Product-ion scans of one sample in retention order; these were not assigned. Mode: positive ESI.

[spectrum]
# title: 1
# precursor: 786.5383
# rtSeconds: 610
# m/z,INTENSITY
786.5397,999
784.1930,26
783.5258,28
505.3475,21
339.1356,22
284.8168,49
283.1241,24
184.8874,25
165.0554,24

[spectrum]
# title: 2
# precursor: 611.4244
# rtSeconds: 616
# m/z,INTENSITY
611.4232,999
609.3989,65
608.4417,108
355.0703,40
329.1525,47
285.1282,40
283.2696,169
223.0930,58
197.0785,68
184.8939,51
123.0404,44

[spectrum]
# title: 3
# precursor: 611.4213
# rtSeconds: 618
# m/z,INTENSITY
611.4230,999
609.3916,96
609.3123,57
608.4152,48
355.0667,55
284.8114,92
283.2619,166
195.0963,77
123.0425,113

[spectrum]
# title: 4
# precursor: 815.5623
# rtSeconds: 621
# m/z,INTENSITY
815.5599,999
813.5678,33
447.2930,40
344.7776,28
197.0774,26
80.9474,30

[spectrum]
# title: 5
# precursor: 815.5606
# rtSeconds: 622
# m/z,INTENSITY
815.5614,999
813.5988,27
813.5393,20
527.2413,17
342.7767,22
267.1227,19

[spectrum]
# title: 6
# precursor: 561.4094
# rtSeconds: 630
# m/z,INTENSITY
561.4095,999
559.5135,255
559.4200,156
559.1302,76
558.4886,69
327.3370,78
310.3126,360
309.3281,89
299.3040,104
282.2789,361
281.2924,64
195.1012,52
195.0616,50
184.8866,80
123.0428,81

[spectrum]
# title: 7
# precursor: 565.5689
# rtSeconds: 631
# m/z,INTENSITY
565.5671,60
563.3783,275
562.4133,216
505.2760,42
346.7827,40
327.3376,204
319.1895,58
312.3142,39
311.3137,235
310.3104,999
309.3264,220
300.3156,42
299.3061,276
283.2830,319
282.2803,889
281.2963,205
279.1579,62
197.0796,46
164.9245,105
123.0424,47

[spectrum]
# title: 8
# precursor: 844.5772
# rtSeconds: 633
# m/z,INTENSITY
844.5803,999
842.5953,47
842.5532,30
342.7717,25
307.1461,25
284.8159,29
251.1175,26
181.0819,26
142.9345,45

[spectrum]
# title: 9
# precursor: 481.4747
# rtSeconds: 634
# m/z,INTENSITY
479.2206,73
343.1552,49
310.3136,60
299.3083,105
283.2844,230
282.2791,999
281.2942,105
265.1131,54
243.2373,60
235.1317,83
227.2182,226
226.2158,690
225.2315,114
221.0766,58
193.0824,76
137.0553,82
80.9499,47

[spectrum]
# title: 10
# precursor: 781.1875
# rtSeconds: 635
# m/z,INTENSITY
781.1884,999
430.0920,22
429.0874,24
373.1006,41
372.0988,23
371.1015,31
361.0231,33
360.0275,22
359.0298,49
357.0670,88
356.0694,87
355.0714,103
301.0617,29
300.0693,32
299.0616,55
287.0074,25
285.0081,29
281.0515,22
225.0429,24
224.0659,25
223.0635,54
73.0460,24

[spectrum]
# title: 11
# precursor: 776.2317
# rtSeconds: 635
# m/z,INTENSITY
445.1159,110
430.0905,98
429.0886,268
415.0385,72
373.0976,113
372.1052,81
371.1002,352
360.0302,111
359.0291,342
357.0677,244
356.0710,373
355.0698,999
341.0182,188
300.0613,109
299.0614,473
297.0822,117
285.0096,218
281.0517,157
266.9995,92
225.0419,107
224.0637,124
223.0633,383

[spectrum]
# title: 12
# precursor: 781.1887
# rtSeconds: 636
# m/z,INTENSITY
781.1893,999
431.0881,32
373.1016,27
372.1031,40
361.0244,45
360.0280,33
359.0276,52
358.0691,40
357.0692,114
356.0723,82
355.0691,101
342.0183,27
341.0196,23
301.0612,57
300.0610,43
299.0618,54
285.0135,40
283.0476,35
281.0515,25
267.0014,28
225.0603,25
223.0645,38

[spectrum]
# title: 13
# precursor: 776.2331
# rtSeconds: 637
# m/z,INTENSITY
431.0869,81
430.0872,121
429.0888,285
373.0955,83
372.1039,125
371.1012,411
360.0294,180
359.0269,293
357.0682,260
356.0705,396
355.0708,999
341.0174,158
300.0640,136
299.0606,328
297.0846,97
285.0097,188
282.0509,90
281.0501,171
225.0451,113
223.0648,252
167.0567,86
149.0456,99

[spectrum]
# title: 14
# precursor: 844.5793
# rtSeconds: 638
# m/z,INTENSITY
844.5818,999
783.1975,49
781.1892,27
339.1389,37
163.0688,27

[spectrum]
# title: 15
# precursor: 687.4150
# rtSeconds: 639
# m/z,INTENSITY
687.4163,999
685.5490,107
685.4340,456
355.1310,76
351.1795,61
329.1498,59
265.1025,53
195.0988,50
181.0854,76
95.0459,55

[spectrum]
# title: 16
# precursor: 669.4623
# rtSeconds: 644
# m/z,INTENSITY
669.4627,999
667.5399,78
667.4113,55
355.0659,85
312.2992,61
311.2972,142
284.8145,94
195.0994,66
181.0823,61
162.9062,56

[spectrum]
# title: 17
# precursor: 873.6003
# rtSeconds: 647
# m/z,INTENSITY
873.6003,999
498.7986,26
371.1676,38
283.1171,28
271.1109,35

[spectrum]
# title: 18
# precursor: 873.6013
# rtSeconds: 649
# m/z,INTENSITY
873.6047,999
870.5874,26
267.1270,28
190.9024,27
179.0716,26

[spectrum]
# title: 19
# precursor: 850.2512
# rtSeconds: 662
# m/z,INTENSITY
445.1226,88
431.0833,51
430.0854,102
429.0893,213
373.0872,56
372.1032,97
371.1003,298
360.0326,95
359.0288,311
357.0671,222
356.0714,338
355.0700,999
341.0186,93
300.0613,71
299.0620,257
297.0819,61
285.0093,199
281.0511,117
266.9973,77
225.0428,79
223.0626,187
149.0452,65

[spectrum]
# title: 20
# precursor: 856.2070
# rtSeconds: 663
# m/z,INTENSITY
856.2094,999
431.0899,118
373.1005,75
372.0980,59
371.0987,63
362.0244,52
361.0256,87
359.0696,57
359.0296,86
358.0653,81
357.0715,166
356.0709,224
355.0699,208
343.0183,58
301.0595,81
300.0627,68
299.0621,86
286.0038,56
285.0099,65
281.0502,52
225.0456,60
223.0620,90

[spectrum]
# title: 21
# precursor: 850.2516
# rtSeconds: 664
# m/z,INTENSITY
445.1227,119
430.0903,99
429.0896,219
373.0845,62
372.1015,135
371.1029,324
360.0302,102
359.0277,389
357.0684,166
356.0706,407
355.0703,999
341.0169,153
301.0597,69
300.0618,101
299.0623,324
297.0829,63
285.0104,149
281.0503,116
266.9979,60
225.0435,87
223.0647,201
167.0558,67

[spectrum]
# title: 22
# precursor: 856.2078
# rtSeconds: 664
# m/z,INTENSITY
856.2072,999
431.0848,51
430.0880,41
374.0912,43
373.0984,34
372.1043,49
361.0253,105
360.0326,35
359.0291,71
358.0706,63
357.0686,201
356.0726,148
355.0706,172
341.0193,45
301.0589,48
300.0585,33
299.0622,80
287.0081,74
285.0165,52
225.0566,39
223.0617,75
209.0806,40

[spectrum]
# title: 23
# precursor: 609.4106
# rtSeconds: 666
# m/z,INTENSITY
609.4118,999
607.6993,64
607.5294,188
607.4365,141
607.3961,150
606.4302,101
385.1774,60
361.1296,54
329.1676,67
311.3102,60
310.3141,86
295.1497,104
267.1213,60
253.1427,75
249.1086,75
239.0901,61
209.0767,73
197.0774,102
181.0852,92
175.0323,64
123.0403,71
80.9483,61

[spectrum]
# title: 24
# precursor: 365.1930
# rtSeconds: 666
# m/z,INTENSITY
365.1969,815
363.1757,514
307.1505,737
293.1358,417
237.1115,441
235.1270,451
221.1163,451
209.0766,446
181.0838,465
163.0749,475
123.0407,606
80.9478,999

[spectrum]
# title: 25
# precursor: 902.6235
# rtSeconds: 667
# m/z,INTENSITY
902.6229,999
453.2057,57
271.1096,51

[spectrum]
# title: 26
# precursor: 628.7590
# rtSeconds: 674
# m/z,INTENSITY
628.7561,999
626.4014,56
625.5260,37
625.3327,51
554.8688,40
355.0723,40
329.1566,51
323.1163,39
318.1761,42
317.1745,88
311.1458,65
285.0099,37
255.1173,39
253.1047,59
209.0757,49
197.0781,45
195.1025,68
193.0820,52
181.0827,97
138.0621,39
137.0582,39
123.0421,59

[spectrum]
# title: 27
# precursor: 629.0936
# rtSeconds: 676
# m/z,INTENSITY
629.0932,999
627.5247,46
627.4164,25
627.2952,28
626.3978,56
625.3759,27
569.3171,31
355.0740,43
341.1517,23
329.1615,27
317.1718,41
313.1600,25
285.0133,39
279.1180,24
251.1237,24
209.0757,26
197.0778,23
195.0986,34
137.0562,45
123.0401,78
121.0662,36

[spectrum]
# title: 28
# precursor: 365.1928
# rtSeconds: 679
# m/z,INTENSITY
365.1960,999
363.2508,523
363.2115,566
363.1708,622
309.1631,497
307.1525,669
307.1140,549
305.1272,347
237.1101,446
209.0788,364
193.0827,497
191.0656,390
123.0419,497
121.0592,403
80.9485,729

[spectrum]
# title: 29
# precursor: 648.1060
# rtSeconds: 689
# m/z,INTENSITY
648.1053,999
646.5135,32
645.4866,78
587.5312,34
385.1777,35
331.2130,33
311.1248,30
277.1729,27
267.1230,42
253.1091,27
231.0578,27
223.0918,50
181.0838,34
177.0921,58
163.0739,35
140.0736,30
137.0564,29
123.0417,70
107.9659,36
80.9480,32

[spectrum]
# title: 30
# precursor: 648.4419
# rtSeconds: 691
# m/z,INTENSITY
648.4401,999
646.5371,18
646.4952,18
645.4804,26
351.1830,21
329.1644,21
317.0988,21
311.1472,21
267.1211,20
251.1263,27
237.1068,21
223.0945,40
222.0831,19
197.0869,20
193.0835,19
186.1209,18
162.9999,17
132.9888,38
123.0413,36
115.9654,18
82.9431,22

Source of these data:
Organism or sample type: Homo sapiens
Instrument: maXis
Preparation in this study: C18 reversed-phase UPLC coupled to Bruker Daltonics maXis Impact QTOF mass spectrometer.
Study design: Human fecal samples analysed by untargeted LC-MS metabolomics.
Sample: material: feces; method: C18 reversed-phase UPLC, Bruker maXis Impact QTOF
Dataset: ONR - Human- QTOF
